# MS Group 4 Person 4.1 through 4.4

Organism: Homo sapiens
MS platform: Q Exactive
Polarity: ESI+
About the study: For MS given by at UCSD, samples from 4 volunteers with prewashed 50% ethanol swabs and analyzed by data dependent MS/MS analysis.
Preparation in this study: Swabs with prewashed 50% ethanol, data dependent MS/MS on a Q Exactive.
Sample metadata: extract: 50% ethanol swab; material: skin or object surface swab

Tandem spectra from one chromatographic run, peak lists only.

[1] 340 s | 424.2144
378.2085 4
356.1956 28
355.1926 100
353.1767 9
339.1852 5
338.1849 26
337.1819 96
336.1682 9
335.1663 33
333.1504 6

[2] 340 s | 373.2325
373.2327 27
329.2439 5
328.2302 22
327.2267 100
327.1910 5
90.9771 61

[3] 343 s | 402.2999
330.2141 16
329.2108 61
274.1516 23
273.1482 100
245.1899 6
189.1301 24
185.0807 7
141.0909 19
133.0648 58
129.0182 9

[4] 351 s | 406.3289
406.3288 100
361.3266 23
360.3233 71

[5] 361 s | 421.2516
377.2200 12
376.2225 15
375.2183 63
359.2094 12
358.2110 26
357.2081 100
355.1924 26
339.1970 15
337.1819 25
335.1662 18

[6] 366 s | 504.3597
460.3125 18
459.3078 20
404.2509 17
403.2396 47
348.1797 27
347.1766 100
292.1203 9
291.1140 45
235.0553 24
98.9858 4

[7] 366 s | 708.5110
664.4558 30
663.4527 48
608.3932 28
607.3903 47
552.3309 25
551.3278 52
496.2685 41
495.2650 100
439.2026 54
383.1400 25

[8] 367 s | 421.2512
377.2193 13
376.2211 18
375.2183 57
359.2087 19
358.2110 30
357.2082 100
355.1928 23
339.1971 16
337.1815 21
335.1660 18

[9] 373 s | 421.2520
377.2278 14
375.2181 69
359.2098 23
358.2115 34
357.2083 100
355.1918 26
339.2026 15
337.1824 20
335.1726 28
189.0085 14

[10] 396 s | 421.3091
421.3093 100
366.2500 4
365.2467 17
365.2048 1
359.2124 1
357.2144 2
309.1841 4
85.0768 1

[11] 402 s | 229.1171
189.1132 21
188.1082 100
188.0938 24
187.0979 43
149.0841 19
148.0885 19
147.0806 20
147.0683 56
110.0728 13
106.0403 19

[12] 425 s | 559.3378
335.0893 18
281.0282 7
280.0306 13
279.0271 100
222.9646 51
204.9573 6
127.0214 4

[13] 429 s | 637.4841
620.4750 59
619.4708 100
563.4053 29
457.2943 19
349.2168 19
295.1687 22
250.2527 32
233.1900 55
177.1294 16
89.0611 16

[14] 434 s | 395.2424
395.2399 100
350.2424 5
349.2346 47
349.1950 10
331.1833 4
303.2342 12
241.8417 4
189.0072 6
112.0884 4
89.0610 5

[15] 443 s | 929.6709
929.6714 100
525.3690 2
469.1939 2
272.0058 2
134.1326 2
117.0927 3
85.0774 2

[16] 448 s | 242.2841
242.2839 100
226.1803 9
220.1190 34
202.1086 52
179.0927 12
161.0820 41
142.1608 9
134.0728 5
120.0574 5
107.9672 19

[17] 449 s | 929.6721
929.6708 100
711.1025 2
619.0371 2
261.8024 2
117.0918 2

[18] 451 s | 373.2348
373.2379 25
328.2362 27
327.2270 100
327.1923 5
90.9781 62

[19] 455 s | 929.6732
929.6704 100
179.8825 2
132.8343 2
115.2156 2
104.4777 2
91.8206 2
84.2789 1
81.5753 2
80.8515 2

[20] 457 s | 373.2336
373.2352 31
328.2302 29
327.2268 100
90.9771 62

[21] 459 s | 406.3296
406.3292 100
361.3331 26
360.3231 73
291.9362 4
203.0680 5
176.0972 5
135.0042 6
111.8422 4
110.0721 6
108.0387 5

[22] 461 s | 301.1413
301.1455 100
283.1741 7
261.1883 11
175.1004 7
136.0881 7
123.0924 7
112.0884 9
111.0926 6
110.0720 15
90.9777 11

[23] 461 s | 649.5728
649.5727 100
406.8772 1
234.8672 1
117.0917 1
115.0770 1
94.9817 1
91.0124 1
90.9777 2
87.0453 1

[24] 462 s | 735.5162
735.5259 100
487.3589 22
474.3542 5
473.3456 18
429.3271 10
385.2997 8
367.1169 8
323.0917 12
158.9656 4
117.0924 9

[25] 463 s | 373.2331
373.2363 31
328.2293 27
327.2266 100
327.1927 6
90.9771 85

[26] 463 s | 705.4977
705.5001 100
524.3134 5
523.2990 14
444.3375 19
443.3343 56
399.3154 5
323.0864 21
90.9778 3
89.0607 3

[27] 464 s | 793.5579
793.5547 100
532.3887 14
531.3862 50
487.3613 10
443.3339 10
411.1400 11
367.1190 10
323.0852 8
226.9551 8
90.9781 7

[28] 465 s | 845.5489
845.5486 100
835.0397 1
823.2427 1
822.5746 3
575.4203 1
561.4062 1
226.9510 10
216.9225 4
158.9640 6
90.9780 8

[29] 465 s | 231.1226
190.0972 82
189.1134 56
173.9912 22
171.9929 38
150.9752 18
149.0710 100
148.9770 44
148.0868 70
107.0619 26
96.9221 15

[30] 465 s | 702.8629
430.9133 7
362.9258 21
294.9384 7
227.9545 5
226.9512 100
158.9639 48
90.9771 40

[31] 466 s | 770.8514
430.9130 12
362.9258 24
294.9436 7
227.9583 4
226.9512 100
158.9639 46
90.9781 37
80.9491 4

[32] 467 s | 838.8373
430.9132 25
362.9260 28
294.9438 8
226.9511 100
226.9303 6
216.9256 6
158.9640 39
90.9781 37
80.9492 5

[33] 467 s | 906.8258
430.9228 8
362.9290 24
352.9017 9
226.9512 100
216.9255 14
169.0276 10
158.9642 47
90.9772 67
89.0610 9
80.9489 8

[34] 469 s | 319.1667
319.1662 68
297.8691 8
274.8541 100
273.8563 10
272.8545 48
256.8432 25
254.8441 17
244.8596 18
234.8600 20
216.8493 8

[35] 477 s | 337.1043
337.1039 100
315.8908 19
308.8127 19
296.1555 35
292.8804 19
290.8775 31
274.8694 15
272.8719 16
246.8920 14
149.0729 22

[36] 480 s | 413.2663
413.2655 100
301.1448 27
194.9746 6
123.7679 5
94.7375 4
92.4681 4
89.6030 5
88.5536 4

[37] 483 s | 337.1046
337.1044 100
315.8843 33
313.8540 4
308.3623 4
294.8154 4
293.1754 4
244.8916 4
212.1278 4
192.8678 4
128.9536 4

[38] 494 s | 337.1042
337.1043 100
315.8911 20
142.9566 4
140.9470 4
124.1032 4

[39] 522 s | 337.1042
337.1041 100
315.8884 11
142.9695 6
140.0716 6

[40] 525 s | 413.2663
413.2657 100
356.2802 5
301.1453 24
264.1994 5
189.0178 8
140.0701 5
135.9307 5

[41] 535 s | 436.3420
167.0337 17
150.0285 11
149.0233 100
